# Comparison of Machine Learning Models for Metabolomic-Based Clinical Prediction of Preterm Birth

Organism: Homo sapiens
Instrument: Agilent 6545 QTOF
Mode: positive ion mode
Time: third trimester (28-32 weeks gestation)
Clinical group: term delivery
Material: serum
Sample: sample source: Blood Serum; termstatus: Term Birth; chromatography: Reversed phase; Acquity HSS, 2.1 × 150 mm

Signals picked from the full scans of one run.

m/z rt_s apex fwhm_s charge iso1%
242.174 379 2.6e3 3 1 14
281.135 379 1.5e3 12 - -
285.166 379 1.3e3 4 - -
149.060 379 1.1e3 4 - -
223.093 380 2.5e3 4 1 15
303.083 380 1.5e3 4 - -
247.129 380 1.2e3 5 - -
326.981 380 8.9e2 3 - -
261.109 380 4.2e3 4 1 12
353.203 380 2.6e3 10 - -
341.155 380 2.3e3 4 - -
499.249 380 3.1e3 4 1 23
247.093 380 1.0e3 4 - -
565.317 381 1.4e3 10 - -
363.215 381 2.3e3 3 - -
353.704 381 1.1e3 7 - -
340.208 381 8.7e2 3 - -
222.146 382 4.8e3 8 - -
208.074 382 2.4e3 3 2 26
209.115 382 4.9e3 6 1 11
683.417 382 3.4e3 8 1 29
399.176 382 1.1e3 4 - -
212.164 383 1.6e3 3 - -
299.145 383 1.5e3 5 1 20
230.174 383 1.1e3 4 - -
235.093 383 1.7e3 4 - -
190.086 383 1.1e3 4 - -
130.065 384 8.5e2 4 - -
727.443 384 1.5e3 8 1 44
279.156 384 1.4e3 13 - -
609.343 384 1.3e3 8 1 30
375.216 384 3.3e3 9 2 33
242.247 386 1.1e3 4 - -
252.123 386 1.1e3 4 - -
122.096 386 1.2e3 7 - -
369.150 386 3.4e3 4 1 16
134.096 386 2.2e3 4 - -
293.134 387 2.1e3 5 1 18
105.033 387 1.1e3 3 - -
104.038 387 9.6e2 14 - -
243.156 387 4.9e3 4 1 11
653.369 387 1.1e3 9 1 33
329.156 387 8.8e2 8 - -
771.469 387 8.7e2 8 - -
268.224 387 2.0e3 3 1 14
397.229 388 3.4e3 8 2 36
192.107 388 2.2e3 14 - -
151.111 388 1.1e3 15 - -
195.099 388 9.9e2 5 - -
133.101 388 9.1e2 14 - -
433.275 389 3.7e3 9 1 23
124.551 389 8.7e2 18 - -
241.104 389 1.1e3 4 - -
244.262 390 1.5e3 4 - -
107.085 390 1.1e3 17 - -
419.242 390 2.6e3 8 2 39
314.231 391 1.2e3 7 - -
302.031 391 1.1e3 4 - -
477.302 391 6.2e3 9 - -
339.176 391 4.2e3 4 1 18
214.143 391 2.3e3 3 - -
216.195 391 8.7e2 3 - -
219.174 392 1.1e3 4 - -
478.305 392 1.3e3 8 - -
219.097 392 1.0e3 5 - -
237.145 392 3.3e3 10 1 14
441.255 392 2.2e3 8 2 42
382.206 393 9.3e2 8 2 43
178.099 394 2.2e3 4 1 19
291.119 394 1.3e3 4 - -
432.255 394 8.6e2 6 - -
121.089 394 1.7e3 4 - -
463.268 394 1.6e3 8 - -
148.112 395 4.6e3 3 1 10
205.122 395 3.2e3 3 1 13
277.176 395 1.0e3 4 - -
263.124 395 2.2e3 9 1 16
404.219 395 1.0e3 8 2 35
267.119 396 2.2e3 5 - -
485.281 396 1.1e3 8 2 43
150.062 397 1.1e3 4 - -
224.127 397 6.1e3 4 1 12
243.158 397 3.5e3 3 1 14
261.169 397 3.5e3 3 1 14
305.133 397 2.4e3 4 - -
171.138 397 1.4e3 4 - -
560.398 397 9.7e2 9 - -
287.182 398 2.3e3 9 1 16
170.575 398 2.0e3 4 2 17
331.208 398 5.9e3 6 1 12
214.143 398 2.9e3 4 1 14
269.114 399 1.6e3 4 - -
352.172 399 1.1e3 4 - -
310.198 400 1.1e3 4 - -
257.135 400 1.2e3 6 - -
604.424 400 9.3e2 9 - -
231.098 401 1.0e3 4 - -
331.150 401 1.0e3 5 - -
241.176 401 9.8e2 4 - -
610.383 401 2.4e3 9 - -
294.195 401 1.6e3 3 1 26
311.145 401 9.8e2 11 - -
313.161 402 3.0e3 5 - -
183.101 402 1.2e3 14 - -
285.166 403 2.0e3 7 1 17
375.234 403 4.1e3 5 1 19
248.128 403 1.2e3 4 - -
356.278 403 9.8e2 3 - -
228.232 403 8.6e2 4 - -
360.211 403 3.5e3 9 2 36
271.114 403 2.8e3 5 1 11
697.432 404 4.4e3 8 1 27
535.307 404 8.8e2 13 1 40
295.150 404 3.4e3 5 1 15
186.956 404 1.1e3 59 - -
208.133 405 1.9e3 4 - -
207.098 405 1.6e3 4 - -
379.746 405 8.8e2 10 - -
301.161 405 1.9e3 6 - -
242.247 405 8.9e2 4 - -
406.218 405 2.6e3 8 - -
741.458 405 2.2e3 9 - -
382.224 406 4.3e3 9 2 36
247.130 406 1.3e3 13 - -
261.108 406 1.8e3 4 - -
579.333 406 1.1e3 9 - -
237.145 407 3.5e3 5 - -
244.262 407 1.1e3 3 - -
419.259 407 2.2e3 6 1 19
158.153 407 1.3e3 4 - -
323.182 407 1.1e3 6 - -
237.109 407 2.1e3 8 1 12
334.236 407 1.6e3 3 1 24
401.759 407 1.2e3 10 2 50
227.125 407 9.7e2 4 - -
404.237 408 4.7e3 9 2 38
329.192 408 1.9e3 7 - -
785.484 408 1.2e3 8 1 40
244.226 408 2.6e3 4 1 17
623.359 408 1.2e3 11 - -
393.245 408 8.7e2 8 - -
426.751 408 1.9e3 8 - -
281.135 408 1.4e3 5 - -
112.059 408 8.8e2 3 - -
267.120 409 1.9e3 10 - -
231.098 409 9.4e2 5 - -
667.385 409 9.4e2 10 - -
178.123 409 9.0e2 5 - -
249.145 409 2.7e3 5 1 17
423.772 409 1.4e3 9 2 53
426.250 409 4.0e3 9 - -
217.080 409 1.7e3 3 - -
126.549 409 1.6e3 4 - -
123.080 409 9.3e2 21 - -
277.104 410 2.4e3 3 1 13
345.187 410 1.5e3 5 1 21
155.106 410 1.3e3 4 - -
210.146 410 1.1e3 4 - -
211.595 410 1.5e3 5 - -
425.212 410 9.0e2 3 - -
292.189 411 2.5e3 7 1 21
271.189 411 1.8e3 4 - -
164.077 411 1.2e3 3 - -
289.200 411 9.7e2 4 - -
219.174 411 1.2e3 4 - -
463.285 411 1.0e3 9 1 29
437.272 411 8.2e2 6 2 47
448.263 411 3.4e3 8 2 39
445.785 411 1.2e3 8 - -
277.140 412 1.9e3 6 - -
467.798 412 1.1e3 8 - -
327.176 413 4.8e3 5 1 17
205.120 413 1.4e3 7 - -
269.171 413 8.3e2 6 - -
470.276 413 2.6e3 8 2 50
389.213 413 2.2e3 6 1 18
492.791 413 1.0e3 8 2 44
315.177 413 8.6e2 6 - -
501.228 413 8.6e2 3 - -
264.157 413 2.1e3 4 - -
369.141 413 1.3e3 4 - -
337.124 414 2.7e3 3 1 15
263.161 414 2.3e3 5 - -
373.218 414 1.0e3 7 - -
238.146 414 2.2e3 4 1 15
473.234 414 1.5e3 4 1 23
293.171 414 1.0e3 14 - -
411.227 415 1.1e3 10 2 41
262.141 415 1.0e3 3 - -
215.164 415 9.8e2 3 - -
195.137 415 3.3e3 6 1 16
230.174 415 1.8e3 5 - -
301.197 415 1.8e3 6 - -
309.061 415 9.4e2 4 - -
202.120 415 9.1e2 4 - -
125.096 415 4.8e3 3 1 9
132.549 415 4.4e3 4 - -
157.122 415 3.9e3 3 1 15
112.036 415 2.8e3 4 - -
203.127 415 2.6e3 3 - -
153.091 415 2.4e3 4 - -
282.100 415 2.3e3 4 - -
142.056 415 2.2e3 4 - -
107.086 415 1.8e3 4 - -
471.193 415 1.7e3 3 1 21
271.151 415 1.7e3 4 1 21
287.080 415 1.6e3 4 - -
298.073 415 1.1e3 4 - -
167.065 415 8.4e2 4 - -
443.194 416 4.9e3 3 1 20
198.185 416 1.2e3 4 - -
91.054 416 1.0e3 4 - -
465.176 416 9.8e2 3 - -
490.273 416 8.5e2 2 - -
492.289 416 2.1e3 10 - -
302.044 416 1.6e3 4 - -
288.154 416 1.1e3 3 - -
355.171 416 8.3e2 4 - -
135.080 416 2.6e3 4 1 10
209.117 417 4.6e3 3 1 12
223.094 417 2.4e3 4 1 21
433.239 417 1.4e3 8 2 35
439.192 417 1.0e3 4 - -
251.161 417 4.8e3 11 - -
514.302 417 1.2e3 9 - -
423.197 418 3.0e3 4 1 17
158.153 418 1.2e3 4 - -
536.315 418 1.0e3 9 - -
328.247 418 8.3e2 4 - -
316.247 418 3.0e3 3 1 21
163.039 418 2.6e3 3 - -
217.047 418 1.5e3 4 - -
283.114 418 1.2e3 4 - -
279.038 418 2.7e3 4 1 16
277.130 419 1.4e3 3 1 22
355.208 419 1.3e3 3 - -
252.162 419 8.7e2 10 - -
193.120 419 4.1e3 7 - -
337.161 420 4.8e3 4 1 15
324.213 420 8.5e2 4 - -
265.104 420 3.9e3 4 1 12
477.265 421 9.8e2 8 2 32
237.109 421 3.8e3 4 1 14
209.151 421 8.9e2 5 - -
295.114 421 1.3e3 4 - -
253.140 422 1.6e3 11 - -
186.148 422 3.0e3 4 - -
173.165 422 1.3e3 4 - -
483.254 423 2.3e3 4 1 28
337.197 423 1.1e3 4 - -
233.114 423 3.1e3 4 1 13
447.291 424 4.2e3 7 1 23
119.085 424 1.4e3 4 - -
381.187 424 1.1e3 6 - -
292.151 424 3.3e3 3 - -
101.950 424 1.3e3 15 - -
236.161 425 5.3e3 8 1 13
189.022 425 2.3e3 3 - -
221.114 425 2.2e3 5 1 16
491.317 425 1.7e3 9 1 30
133.065 425 1.6e3 4 - -
151.075 425 1.4e3 4 - -
245.113 425 1.0e3 4 - -
236.065 425 9.2e2 4 - -
579.370 425 4.2e3 9 - -
535.343 425 3.0e3 9 - -
230.048 425 1.9e3 3 - -
421.181 425 1.7e3 4 1 24
235.027 425 1.3e3 3 - -
331.150 425 2.1e3 4 1 20
223.130 425 1.6e3 5 1 20
291.018 425 1.0e3 4 - -
276.053 425 8.4e2 3 - -
279.156 426 5.2e3 4 1 15
253.104 426 2.2e3 4 - -
191.163 426 1.2e3 4 - -
315.176 426 5.0e3 4 1 15
623.396 427 5.0e3 9 1 28
580.372 427 1.1e3 9 - -
96.960 427 8.9e2 80 - -
285.130 427 8.3e2 5 - -
142.976 427 1.0e3 14 - -
345.205 427 8.3e2 7 - -
247.130 427 1.1e3 13 - -
667.422 428 5.7e3 9 1 25
327.176 428 1.1e3 4 - -
407.202 428 8.9e2 5 - -
158.962 428 4.4e3 90 - -
70.991 428 8.4e2 28 - -
107.967 428 8.4e2 14 - -
341.192 429 5.3e3 4 1 18
711.448 429 3.8e3 9 - -
367.218 429 3.3e3 9 2 43
408.767 429 1.4e3 8 2 48
389.232 429 4.9e3 6 2 38
433.259 429 4.7e3 9 1 15
400.253 429 1.0e3 8 2 41
411.245 430 4.7e3 9 2 41
209.115 430 3.9e3 4 1 12
205.120 430 1.9e3 5 - -
292.187 430 1.1e3 3 - -
142.041 430 9.8e2 3 - -
254.247 430 8.9e2 3 - -
270.205 430 8.7e2 3 - -
145.065 430 1.6e3 4 - -
117.069 430 1.0e3 4 - -
537.301 430 9.6e2 3 - -
755.474 430 2.4e3 10 1 34
433.759 430 2.0e3 10 2 35
430.780 430 1.4e3 9 - -
712.451 430 1.2e3 10 1 27
843.526 430 8.4e2 9 - -
799.500 431 1.5e3 9 - -
376.126 431 9.8e2 5 - -
359.136 431 3.8e3 4 1 16
125.096 431 2.5e3 4 - -
185.569 431 1.3e3 4 - -
169.594 431 1.2e3 3 - -
209.048 431 1.0e3 4 - -
300.197 431 1.0e3 3 - -
369.122 431 9.1e2 4 - -
239.163 431 4.4e3 3 1 15
171.101 431 3.1e3 4 - -
320.182 431 3.1e3 4 1 19
328.095 431 2.4e3 3 - -
382.143 431 2.2e3 6 1 15
292.211 431 2.0e3 3 1 13
329.102 431 2.0e3 4 1 21
615.307 431 1.8e3 3 1 26
609.290 431 1.5e3 3 1 29
221.153 431 1.5e3 3 - -
602.272 431 1.4e3 3 - -
889.485 431 1.4e3 2 1 37
603.279 431 1.0e3 3 - -
422.266 431 9.3e2 9 2 54
107.085 431 8.3e2 4 - -
301.197 432 4.6e3 8 1 15
158.153 432 1.8e3 4 - -
452.793 432 1.5e3 11 - -
381.118 432 8.8e2 5 - -
393.187 432 1.1e3 4 - -
455.271 432 4.4e3 9 2 41
474.806 432 1.5e3 7 2 50
373.218 432 1.4e3 6 - -
444.280 432 8.7e2 8 - -
499.798 433 1.4e3 9 2 39
496.819 433 1.1e3 10 - -
535.286 433 1.0e3 5 - -
518.832 433 8.9e2 10 - -
353.192 433 1.6e3 5 1 24
477.285 433 3.6e3 9 2 49
324.213 433 1.5e3 4 - -
466.314 434 3.4e3 3 1 24
499.296 434 2.9e3 10 1 19
521.316 434 2.1e3 15 - -
330.263 434 1.2e3 4 - -
252.634 434 8.8e2 3 - -
430.293 434 8.4e2 4 - -
488.298 434 2.9e3 4 1 26
543.824 434 9.1e2 9 - -
267.155 434 8.8e2 12 - -
285.167 434 8.6e2 8 - -
565.337 434 1.2e3 9 2 61
313.160 434 1.2e3 4 - -
396.218 434 9.5e2 3 - -
339.176 435 5.4e3 4 1 18
543.323 435 1.8e3 10 1 20
391.208 435 1.7e3 5 1 26
195.137 435 9.8e2 6 - -
217.120 435 2.6e3 4 1 16
313.096 435 1.9e3 5 - -
375.220 435 1.9e3 3 2 41
531.282 435 1.5e3 3 1 23
291.155 435 1.0e3 13 - -
241.140 435 6.2e3 4 1 12
309.166 435 4.7e3 4 1 15
320.101 435 4.3e3 4 1 10
170.083 435 1.7e3 4 - -
233.114 435 1.4e3 5 - -
521.812 435 1.2e3 10 2 37
175.080 435 9.7e2 6 - -
190.000 435 9.5e2 5 - -
538.252 435 8.8e2 3 - -
127.112 436 6.1e3 4 1 8
172.028 436 3.3e3 5 - -
521.262 436 2.9e3 3 1 21
188.000 436 2.5e3 4 - -
57.069 436 2.2e3 5 - -
150.071 436 1.8e3 5 - -
490.220 436 1.8e3 3 1 31
230.143 436 1.6e3 3 2 31
109.101 436 1.5e3 5 - -
248.117 436 1.3e3 3 - -
246.118 436 1.1e3 3 2 27
255.115 436 1.1e3 4 - -
145.122 436 9.1e2 3 - -
336.213 436 9.0e2 3 - -
249.109 436 9.3e2 10 - -
371.097 436 8.3e2 5 - -
208.169 437 1.8e3 4 1 16
